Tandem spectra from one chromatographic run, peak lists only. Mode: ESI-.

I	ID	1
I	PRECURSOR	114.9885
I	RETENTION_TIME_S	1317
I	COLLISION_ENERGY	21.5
68.9941 0.22
71.0122 0.03
71.0485 0.02
97.9298 0.10
99.9243 1.00
114.9879 0.02

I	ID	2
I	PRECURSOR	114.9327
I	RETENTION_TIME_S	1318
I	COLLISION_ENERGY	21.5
59.0124 0.02
68.9942 0.30
70.9321 0.04
70.9364 0.04
71.0124 0.02
97.9299 0.13
99.9243 0.67
114.9327 1.00

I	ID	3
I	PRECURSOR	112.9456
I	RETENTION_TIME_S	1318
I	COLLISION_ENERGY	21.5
59.0487 0.01
68.9942 1.00

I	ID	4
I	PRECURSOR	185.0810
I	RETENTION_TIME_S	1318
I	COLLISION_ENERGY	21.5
59.0328 0.05
97.0643 0.07
123.0804 0.08
125.0958 0.26
138.8895 0.05
139.8885 0.06
140.8987 0.64
141.0909 0.75
156.8938 1.00
166.8535 0.04
168.9855 0.04
185.0811 0.60

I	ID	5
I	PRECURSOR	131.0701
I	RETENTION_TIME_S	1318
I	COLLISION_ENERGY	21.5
62.0153 0.08
85.0643 0.35
87.0436 0.93
98.9377 0.11
99.9242 0.35
113.9249 1.00
131.0701 0.51

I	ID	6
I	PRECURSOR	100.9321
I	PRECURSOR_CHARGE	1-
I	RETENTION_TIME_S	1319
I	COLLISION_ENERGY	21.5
83.9293 0.01
100.9321 1.00

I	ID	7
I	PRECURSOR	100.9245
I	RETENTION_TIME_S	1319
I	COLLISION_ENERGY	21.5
99.9243 0.30
100.9009 0.01
100.9246 0.28
100.9321 1.00
100.9665 0.01

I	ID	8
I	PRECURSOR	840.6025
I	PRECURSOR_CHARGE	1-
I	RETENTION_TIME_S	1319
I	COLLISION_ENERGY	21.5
99.9245 0.01
100.9321 0.16
115.9193 0.42
116.9272 0.01
158.9744 1.00
279.2312 0.02

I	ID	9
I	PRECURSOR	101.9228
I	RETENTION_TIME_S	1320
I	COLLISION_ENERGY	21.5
91.8589 0.03
99.9244 1.00
101.9227 0.87

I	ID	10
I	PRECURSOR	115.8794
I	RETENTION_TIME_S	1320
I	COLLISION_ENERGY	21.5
69.4637 0.33
99.9243 1.00

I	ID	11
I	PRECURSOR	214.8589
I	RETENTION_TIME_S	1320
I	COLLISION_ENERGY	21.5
71.0766 0.46
71.0819 0.30
71.0850 0.29
112.9849 0.15
118.9237 0.15
120.9211 0.43
182.8595 1.00
197.1188 0.16
197.8551 0.18
214.8607 0.71

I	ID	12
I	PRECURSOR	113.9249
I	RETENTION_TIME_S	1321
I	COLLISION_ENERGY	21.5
57.0331 0.02
59.0487 0.04
68.9942 0.93
69.9976 0.86
70.0283 0.03
97.9298 0.12
113.9248 1.00

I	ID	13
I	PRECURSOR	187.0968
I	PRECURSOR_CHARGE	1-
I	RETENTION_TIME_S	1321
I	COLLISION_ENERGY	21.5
59.0123 0.02
99.9242 0.02
125.0593 0.02
125.0958 0.48
126.0992 0.03
142.8971 0.08
143.0701 0.02
143.1069 0.02
143.8979 0.12
158.8918 0.12
159.8928 0.15
169.0858 0.01
187.0968 1.00

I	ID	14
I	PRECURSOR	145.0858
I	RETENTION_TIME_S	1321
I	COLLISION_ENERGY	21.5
83.0486 0.07
99.0799 0.04
99.9240 0.05
100.9322 0.47
101.0594 0.06
101.9323 0.07
115.9193 1.00
116.9195 0.11
116.9272 0.03
145.0862 0.04

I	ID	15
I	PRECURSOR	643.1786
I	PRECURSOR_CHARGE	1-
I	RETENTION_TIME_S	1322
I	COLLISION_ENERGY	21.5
62.0455 0.04
71.0787 0.08
71.0836 0.13
71.0869 0.07
100.9320 0.16
104.8689 0.03
115.9193 0.50
158.9744 1.00
307.9749 0.04
407.0168 0.05

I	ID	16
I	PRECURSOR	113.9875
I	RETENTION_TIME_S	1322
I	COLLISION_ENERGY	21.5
57.0332 0.02
59.0486 0.04
68.9942 1.00
69.9976 0.83
70.0281 0.02
97.9299 0.09
113.9876 0.17

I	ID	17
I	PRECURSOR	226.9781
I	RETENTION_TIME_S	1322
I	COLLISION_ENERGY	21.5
68.9941 0.06
112.9841 1.00
115.9193 0.02
119.9261 0.02
125.1459 0.02
158.9739 0.03
208.0276 0.02
209.1176 0.04

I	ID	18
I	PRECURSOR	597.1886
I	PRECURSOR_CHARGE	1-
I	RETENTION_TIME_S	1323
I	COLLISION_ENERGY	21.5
56.9047 0.02
100.9320 0.18
112.9842 0.13
115.9193 0.44
121.1297 0.02
155.9347 0.02
157.8344 0.02
158.9744 1.00
253.2906 0.02
282.1494 0.02
353.0524 0.02
461.0274 0.02

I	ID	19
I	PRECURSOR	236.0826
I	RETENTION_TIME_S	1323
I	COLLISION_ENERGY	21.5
91.9299 0.22
103.9188 0.21
114.0132 0.09
160.8851 0.11
174.0090 0.36
176.0243 0.85
178.0396 1.00
203.9408 0.31
204.9397 0.24
236.0846 0.15

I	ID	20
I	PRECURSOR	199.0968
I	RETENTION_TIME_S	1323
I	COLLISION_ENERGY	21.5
71.0768 0.15
71.0822 0.38
71.0857 0.29
96.9249 0.22
99.0070 0.13
110.9418 0.23
127.1680 0.14
152.9148 0.14
155.0703 0.15
155.1064 1.00
156.8935 0.85
166.8900 0.46
182.8595 0.13
199.0963 0.93

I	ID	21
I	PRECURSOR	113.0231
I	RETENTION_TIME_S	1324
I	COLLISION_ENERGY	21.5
59.0487 0.01
68.9942 1.00

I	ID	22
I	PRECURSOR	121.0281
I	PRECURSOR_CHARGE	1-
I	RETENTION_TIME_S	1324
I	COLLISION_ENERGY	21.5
50.2021 0.02
70.5091 0.12
88.6267 0.02
94.0283 0.07
121.0281 1.00

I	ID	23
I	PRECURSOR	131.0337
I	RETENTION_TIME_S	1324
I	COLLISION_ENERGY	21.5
69.0330 0.09
85.0642 0.33
87.0437 0.67
94.1245 0.06
98.9372 0.10
99.9242 0.25
113.0235 0.08
113.9249 1.00
131.0335 0.31

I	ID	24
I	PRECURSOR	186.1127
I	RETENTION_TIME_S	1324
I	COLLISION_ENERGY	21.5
99.9239 0.02
125.0958 0.64
127.8878 0.02
139.8879 0.04
141.9032 0.03
142.0944 0.03
142.8970 0.06
158.8920 0.17
186.1127 1.00

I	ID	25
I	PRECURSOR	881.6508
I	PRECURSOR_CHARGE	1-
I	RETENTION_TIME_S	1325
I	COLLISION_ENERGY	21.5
70.9676 0.77
70.9717 1.00
149.9140 0.39
229.2205 0.38
255.0067 0.39
630.3800 0.45
842.1245 0.45
864.7438 0.50

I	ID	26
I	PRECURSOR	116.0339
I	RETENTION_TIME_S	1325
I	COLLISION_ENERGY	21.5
73.0280 0.03
99.9243 1.00
100.9246 0.03

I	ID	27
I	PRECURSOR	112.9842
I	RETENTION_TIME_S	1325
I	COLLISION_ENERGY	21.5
59.0487 0.01
68.9942 1.00
112.9841 0.10

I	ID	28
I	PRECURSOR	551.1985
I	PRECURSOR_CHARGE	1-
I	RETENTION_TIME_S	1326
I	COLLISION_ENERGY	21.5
68.9942 0.11
112.9841 1.00
113.0248 0.01
205.0548 0.01
246.2495 0.01
371.4128 0.01
509.7744 0.02

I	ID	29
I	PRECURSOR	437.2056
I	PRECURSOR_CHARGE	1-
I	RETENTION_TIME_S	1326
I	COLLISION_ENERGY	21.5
68.9942 0.08
70.1908 0.23
74.4278 0.02
102.6152 0.03
112.9842 1.00
115.5068 0.03
119.7061 0.03
297.5447 0.03

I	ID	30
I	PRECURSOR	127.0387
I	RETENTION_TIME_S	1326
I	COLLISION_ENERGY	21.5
70.0697 0.22
83.0487 1.00
127.0384 0.81

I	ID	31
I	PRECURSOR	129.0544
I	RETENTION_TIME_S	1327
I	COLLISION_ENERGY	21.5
69.9630 0.13
71.0245 0.77
85.0280 1.00
93.9731 0.14
99.9241 0.30
101.0231 0.23
129.0543 0.31

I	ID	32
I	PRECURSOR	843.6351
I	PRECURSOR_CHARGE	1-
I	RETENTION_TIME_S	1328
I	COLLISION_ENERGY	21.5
70.8818 0.61
70.8859 1.00
77.8910 0.24
209.8046 0.29
345.7388 0.30
524.5085 0.29
578.8386 0.31
808.6077 0.32

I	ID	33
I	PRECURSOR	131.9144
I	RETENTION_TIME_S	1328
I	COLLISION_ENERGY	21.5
70.9029 0.09
99.9243 0.06
100.9323 0.06
115.9193 1.00
118.8904 0.02

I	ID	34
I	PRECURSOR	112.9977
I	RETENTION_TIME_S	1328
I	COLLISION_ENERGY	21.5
59.0487 0.02
68.9942 1.00

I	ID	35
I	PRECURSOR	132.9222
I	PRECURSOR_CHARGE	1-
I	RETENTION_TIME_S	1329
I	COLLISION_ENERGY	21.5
70.9713 0.03
100.9321 0.06
115.9193 1.00
116.9196 0.05
132.9222 0.22

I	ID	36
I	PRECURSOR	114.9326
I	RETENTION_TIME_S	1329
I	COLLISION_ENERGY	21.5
68.9943 0.49
70.9324 0.10
97.9298 0.14
98.0232 0.03
99.9242 0.78
114.9327 1.00

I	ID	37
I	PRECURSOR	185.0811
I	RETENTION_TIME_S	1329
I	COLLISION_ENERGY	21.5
69.9518 0.63
97.0645 0.09
123.0801 0.14
125.0958 0.30
126.1391 0.06
127.8875 0.06
138.8897 0.08
139.8883 0.10
140.8986 0.43
141.0910 1.00
156.8936 0.51
161.8865 0.06
165.1389 0.09
185.0813 0.67

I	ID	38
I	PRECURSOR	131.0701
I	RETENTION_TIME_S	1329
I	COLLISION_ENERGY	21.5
69.0330 0.09
85.0646 0.43
87.0435 1.00
97.9638 0.08
99.9243 0.25
113.0226 0.08
113.9249 0.97
131.0700 0.69

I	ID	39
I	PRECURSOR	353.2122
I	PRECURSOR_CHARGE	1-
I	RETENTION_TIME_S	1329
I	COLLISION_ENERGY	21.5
237.0513 0.03
278.7529 0.03
353.2123 1.00

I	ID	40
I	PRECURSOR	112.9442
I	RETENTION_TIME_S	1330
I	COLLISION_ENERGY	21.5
59.0487 0.02
68.9283 0.03
68.9942 1.00

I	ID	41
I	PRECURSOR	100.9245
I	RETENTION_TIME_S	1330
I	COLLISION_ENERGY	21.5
99.9243 0.37
100.1013 0.01
100.9017 0.01
100.9246 0.34
100.9321 1.00
100.9663 0.01
101.0230 0.01

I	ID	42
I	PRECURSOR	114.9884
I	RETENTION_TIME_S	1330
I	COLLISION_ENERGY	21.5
59.9144 0.02
68.9942 0.37
71.0124 0.02
71.0487 0.03
72.0436 0.03
72.9079 0.02
75.9518 0.02
81.9850 0.02
97.9301 0.13
99.9243 1.00
114.9883 0.06

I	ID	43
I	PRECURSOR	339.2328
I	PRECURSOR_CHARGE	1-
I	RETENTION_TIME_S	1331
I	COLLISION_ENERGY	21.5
163.1115 0.04
339.2329 1.00

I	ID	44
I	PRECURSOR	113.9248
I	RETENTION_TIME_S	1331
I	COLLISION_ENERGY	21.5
57.0330 0.02
59.0486 0.05
68.9731 0.02
68.9942 1.00
69.9976 0.96
97.9298 0.14
113.9249 0.98

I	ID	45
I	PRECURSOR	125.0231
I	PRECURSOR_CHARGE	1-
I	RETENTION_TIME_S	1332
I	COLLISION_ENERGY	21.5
71.0768 0.26
71.0827 0.58
71.0861 0.44
96.9585 0.79
125.0232 1.00

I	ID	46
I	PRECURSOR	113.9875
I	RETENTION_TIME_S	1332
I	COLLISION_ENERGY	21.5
57.0332 0.03
59.0487 0.05
68.9465 0.02
68.9942 1.00
69.9976 0.87
70.0283 0.03
97.9300 0.16
113.9876 0.18

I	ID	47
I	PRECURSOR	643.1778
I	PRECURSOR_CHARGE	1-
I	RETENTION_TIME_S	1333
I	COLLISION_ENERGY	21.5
53.0056 0.03
58.9517 0.04
65.9952 0.04
100.9321 0.25
115.9193 0.48
158.9744 1.00
168.9457 0.03
236.1987 0.04
419.3561 0.04
524.9073 0.04

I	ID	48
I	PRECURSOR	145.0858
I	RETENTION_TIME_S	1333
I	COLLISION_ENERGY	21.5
70.0582 0.07
83.0488 0.09
99.0801 0.05
99.9241 0.05
100.9321 0.34
101.0595 0.08
101.9323 0.03
115.9193 1.00
116.9194 0.11
116.9272 0.04
132.9218 0.01
145.0857 0.07

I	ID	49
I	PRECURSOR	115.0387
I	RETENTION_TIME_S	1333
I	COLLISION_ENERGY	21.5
68.9942 0.37
69.9596 0.12
69.9640 0.09
97.9300 0.10
99.9243 1.00

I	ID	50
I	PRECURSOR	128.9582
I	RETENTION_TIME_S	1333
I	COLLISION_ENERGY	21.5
84.9371 0.20
85.0280 1.00
99.9242 0.67
101.0231 0.44

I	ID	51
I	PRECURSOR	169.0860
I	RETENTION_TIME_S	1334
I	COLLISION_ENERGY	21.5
69.0330 0.03
71.0487 0.08
97.0644 0.05
123.0801 0.04
125.0234 0.02
125.0594 0.08
125.0958 1.00
126.0991 0.03
141.0904 0.02
169.0861 0.41

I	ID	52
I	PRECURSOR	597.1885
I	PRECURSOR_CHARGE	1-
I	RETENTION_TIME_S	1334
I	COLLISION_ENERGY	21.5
62.9931 0.02
100.9321 0.17
112.9842 0.15
115.9193 0.42
158.9744 1.00
532.4915 0.02

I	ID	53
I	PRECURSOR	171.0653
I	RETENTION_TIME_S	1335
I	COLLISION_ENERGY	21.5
59.0123 0.07
70.0562 0.60
83.0486 0.07
109.0642 0.14
110.0690 0.06
127.0751 1.00
127.1113 0.13
171.0643 0.35

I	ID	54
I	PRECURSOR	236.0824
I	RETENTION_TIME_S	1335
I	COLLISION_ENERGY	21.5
91.9296 0.20
103.9187 0.12
107.9246 0.08
135.9926 0.13
145.9303 0.13
162.8921 0.13
174.0088 0.23
176.0243 0.78
178.0400 1.00
203.9408 0.21
204.9394 0.17
212.0204 0.08
236.0831 0.29

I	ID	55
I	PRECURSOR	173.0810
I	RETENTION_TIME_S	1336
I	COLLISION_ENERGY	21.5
59.0122 0.06
99.9241 0.08
100.9319 0.04
111.0801 0.57
112.0836 0.02
115.9195 0.05
116.9271 0.07
127.1118 0.02
129.0545 0.03
129.0910 0.04
129.8778 0.14
145.0850 0.03
173.0810 1.00

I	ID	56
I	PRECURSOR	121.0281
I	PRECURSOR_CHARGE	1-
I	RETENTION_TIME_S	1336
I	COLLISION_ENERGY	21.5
55.4782 0.02
62.7836 0.02
66.8742 0.02
70.8135 0.10
94.0283 0.07
121.0281 1.00

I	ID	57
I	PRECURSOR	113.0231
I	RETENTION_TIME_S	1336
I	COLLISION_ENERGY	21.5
59.0487 0.01
68.9942 1.00

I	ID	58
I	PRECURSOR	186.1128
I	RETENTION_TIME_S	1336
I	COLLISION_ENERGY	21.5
59.0123 0.02
115.9192 0.02
125.0958 0.64
127.8880 0.03
139.8879 0.03
141.9044 0.02
142.8969 0.10
158.8918 0.13
169.0859 0.03
186.1126 1.00

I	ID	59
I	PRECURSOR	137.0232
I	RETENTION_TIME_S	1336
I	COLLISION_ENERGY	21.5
63.0117 0.07
93.0331 0.89
108.0203 0.10
137.0233 1.00

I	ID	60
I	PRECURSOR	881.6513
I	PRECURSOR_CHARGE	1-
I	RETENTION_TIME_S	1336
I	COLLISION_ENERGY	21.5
114.9140 0.73
139.1205 0.82
283.1941 0.83
318.0434 0.82
522.1912 0.81
589.7717 1.00

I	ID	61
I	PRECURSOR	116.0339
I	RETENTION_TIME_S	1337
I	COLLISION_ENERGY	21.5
71.0793 0.05
99.9243 1.00
100.9243 0.04

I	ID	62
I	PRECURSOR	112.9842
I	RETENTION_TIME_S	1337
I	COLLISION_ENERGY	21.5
59.0487 0.01
68.9942 1.00
70.9351 0.01
112.9842 0.09

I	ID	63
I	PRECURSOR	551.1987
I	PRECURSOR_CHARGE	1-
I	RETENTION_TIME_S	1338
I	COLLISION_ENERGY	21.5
68.9942 0.11
112.9842 1.00
265.8139 0.01

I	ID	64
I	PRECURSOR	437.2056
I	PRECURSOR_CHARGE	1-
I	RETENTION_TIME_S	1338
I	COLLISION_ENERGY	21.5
68.9942 0.10
84.8974 0.02
109.9721 0.02
112.9842 1.00
315.9141 0.02

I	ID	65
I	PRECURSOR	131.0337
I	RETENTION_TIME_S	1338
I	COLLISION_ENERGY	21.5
85.0643 0.28
87.0436 0.66
99.9242 0.28
113.0226 0.09
113.9250 1.00
131.0338 0.25

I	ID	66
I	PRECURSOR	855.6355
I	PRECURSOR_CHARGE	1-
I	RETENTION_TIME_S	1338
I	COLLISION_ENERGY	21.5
72.0412 0.75
143.0993 0.84
152.0527 0.90
279.2335 1.00
308.2033 0.95
422.0695 0.92

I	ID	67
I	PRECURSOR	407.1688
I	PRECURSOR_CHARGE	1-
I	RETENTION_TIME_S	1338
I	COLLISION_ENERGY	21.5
52.9830 0.05
68.9942 0.07
79.9258 0.04
87.0499 0.04
112.9842 1.00

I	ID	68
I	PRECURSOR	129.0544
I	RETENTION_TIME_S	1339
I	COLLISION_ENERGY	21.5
85.0280 1.00
87.9145 0.13
99.9245 0.59
101.0231 0.33
129.0543 0.26

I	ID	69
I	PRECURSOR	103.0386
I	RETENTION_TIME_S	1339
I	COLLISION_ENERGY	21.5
57.0331 1.00
59.0486 0.25
99.9244 0.17
100.9242 0.25
103.0385 0.36

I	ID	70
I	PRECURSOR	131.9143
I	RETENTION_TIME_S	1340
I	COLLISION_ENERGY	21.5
99.9244 0.07
100.9322 0.07
115.9193 1.00

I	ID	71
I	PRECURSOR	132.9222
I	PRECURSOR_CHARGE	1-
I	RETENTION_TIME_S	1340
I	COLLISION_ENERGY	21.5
100.9321 0.07
115.9193 1.00
116.9195 0.04
116.9274 0.01
132.9222 0.19

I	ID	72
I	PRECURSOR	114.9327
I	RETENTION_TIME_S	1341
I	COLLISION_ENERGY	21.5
57.0061 0.01
68.9942 0.33
71.0121 0.02
97.9298 0.10
99.9243 0.62
114.9327 1.00

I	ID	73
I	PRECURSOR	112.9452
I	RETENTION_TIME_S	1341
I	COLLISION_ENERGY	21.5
59.0487 0.01
68.9942 1.00

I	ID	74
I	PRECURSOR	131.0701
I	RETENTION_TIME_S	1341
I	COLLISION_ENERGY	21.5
77.9236 0.06
85.0644 0.32
87.0436 0.63
98.9377 0.07
99.9243 0.36
113.9249 1.00
131.0701 0.45

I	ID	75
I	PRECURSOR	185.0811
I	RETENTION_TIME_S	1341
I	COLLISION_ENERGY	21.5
56.0417 0.04
68.8791 0.04
81.0712 0.04
123.0802 0.11
125.0959 0.27
127.8876 0.07
138.8896 0.05
139.8880 0.07
140.8986 0.71
141.0908 0.78
141.9040 0.04
156.8937 1.00
167.0703 0.07
185.0810 0.56

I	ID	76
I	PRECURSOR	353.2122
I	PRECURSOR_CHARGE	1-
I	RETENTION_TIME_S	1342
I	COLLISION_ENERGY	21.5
70.9343 0.02
71.0776 0.04
71.0820 0.06
71.0853 0.05
353.2122 1.00

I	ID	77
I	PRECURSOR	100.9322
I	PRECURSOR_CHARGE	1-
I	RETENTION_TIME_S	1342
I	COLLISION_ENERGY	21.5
99.9243 0.32
100.8994 0.01
100.9245 0.33
100.9321 1.00
101.0229 0.01

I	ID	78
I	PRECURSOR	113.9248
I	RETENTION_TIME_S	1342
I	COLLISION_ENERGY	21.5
57.0330 0.03
59.0487 0.03
68.9942 1.00
69.9976 0.95
71.0733 0.03
71.0772 0.03
88.8831 0.01
94.8578 0.01
97.9297 0.10
113.9249 0.87

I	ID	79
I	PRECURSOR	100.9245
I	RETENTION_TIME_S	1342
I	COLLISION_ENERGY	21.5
99.9243 0.34
100.8985 0.01
100.9246 0.31
100.9321 1.00
101.0228 0.01

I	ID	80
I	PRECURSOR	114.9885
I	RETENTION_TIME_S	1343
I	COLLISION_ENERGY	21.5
68.9942 0.38
69.9979 0.02
71.0121 0.02
95.9046 0.02
97.9297 0.11
98.0232 0.02
99.9243 1.00
114.9885 0.02

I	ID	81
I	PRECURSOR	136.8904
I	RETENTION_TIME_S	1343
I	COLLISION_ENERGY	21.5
93.0332 0.35
93.0444 0.05
98.0974 0.04
136.8905 1.00

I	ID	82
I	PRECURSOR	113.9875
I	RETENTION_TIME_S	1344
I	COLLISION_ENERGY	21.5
57.0331 0.03
59.0486 0.04
68.9942 1.00
69.9976 0.86
97.9297 0.14
113.9875 0.17

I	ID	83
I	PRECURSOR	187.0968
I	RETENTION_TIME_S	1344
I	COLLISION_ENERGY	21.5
59.0123 0.01
99.9240 0.02
100.9318 0.01
125.0596 0.01
125.0959 0.46
126.0991 0.03
142.8971 0.09
143.0700 0.02
143.1070 0.01
143.8977 0.11
158.8920 0.13
159.8928 0.19
169.0861 0.02
187.0968 1.00

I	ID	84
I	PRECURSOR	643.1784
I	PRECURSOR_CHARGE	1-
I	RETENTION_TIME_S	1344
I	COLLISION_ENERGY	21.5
62.0952 0.02
70.9989 0.02
100.9323 0.18
115.9193 0.47
158.9744 1.00
466.9743 0.02

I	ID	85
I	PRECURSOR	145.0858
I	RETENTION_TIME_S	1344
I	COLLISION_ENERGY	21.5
70.0576 0.08
83.0488 0.06
99.0801 0.05
99.9243 0.05
100.9322 0.53
101.0596 0.06
101.9324 0.05
115.9193 1.00
116.9193 0.11
116.9271 0.05
132.9220 0.01
145.0860 0.06

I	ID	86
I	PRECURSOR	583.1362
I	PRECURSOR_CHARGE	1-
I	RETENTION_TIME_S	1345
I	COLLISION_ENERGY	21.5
98.9474 0.18
100.9321 0.30
115.9193 0.72
144.9223 1.00
159.8213 0.09
245.8617 0.11
437.1493 0.10

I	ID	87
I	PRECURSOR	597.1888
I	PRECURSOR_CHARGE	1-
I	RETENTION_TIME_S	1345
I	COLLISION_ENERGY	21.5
58.0492 0.01
70.0779 0.08
70.0822 0.04
79.8936 0.01
81.0309 0.01
100.9323 0.18
112.9841 0.14
115.9194 0.49
132.9212 0.01
158.9744 1.00
171.1075 0.01
352.9222 0.01
497.8734 0.01

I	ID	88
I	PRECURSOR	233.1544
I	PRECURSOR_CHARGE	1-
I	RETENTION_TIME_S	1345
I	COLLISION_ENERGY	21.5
70.0887 0.08
83.0486 0.01
97.0640 0.01
159.0649 0.03
188.9411 0.03
200.9394 0.02
201.9406 0.02
228.9279 0.01
233.1538 1.00

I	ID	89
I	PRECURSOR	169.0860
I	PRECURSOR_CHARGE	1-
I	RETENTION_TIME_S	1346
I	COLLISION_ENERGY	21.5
66.9291 0.03
71.0487 0.07
78.9419 0.02
83.0486 0.03
97.0644 0.07
123.0803 0.04
125.0594 0.08
125.0958 1.00
126.0987 0.04
169.0859 0.46

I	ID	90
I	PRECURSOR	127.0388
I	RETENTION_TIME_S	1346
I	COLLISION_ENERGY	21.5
61.0577 0.16
70.8839 0.96
73.9854 0.19
82.0125 0.18
83.0488 1.00
127.0390 0.61

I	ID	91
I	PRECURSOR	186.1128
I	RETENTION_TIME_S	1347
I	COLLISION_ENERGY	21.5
83.0177 0.02
97.0642 0.02
99.9247 0.02
125.0958 0.71
127.8880 0.03
139.8880 0.05
141.9044 0.03
142.0941 0.03
142.8969 0.14
143.0695 0.03
158.8920 0.22
186.1126 1.00

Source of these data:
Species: Solanum lycopersicum
Acquired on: Thermo Q Exactive Plus Orbitrap
Strain: Moneymaker
Extract: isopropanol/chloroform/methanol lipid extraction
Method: C30 reversed phase, negative mode
Treatment: control (no waterlogging)
Material: roots
Sample: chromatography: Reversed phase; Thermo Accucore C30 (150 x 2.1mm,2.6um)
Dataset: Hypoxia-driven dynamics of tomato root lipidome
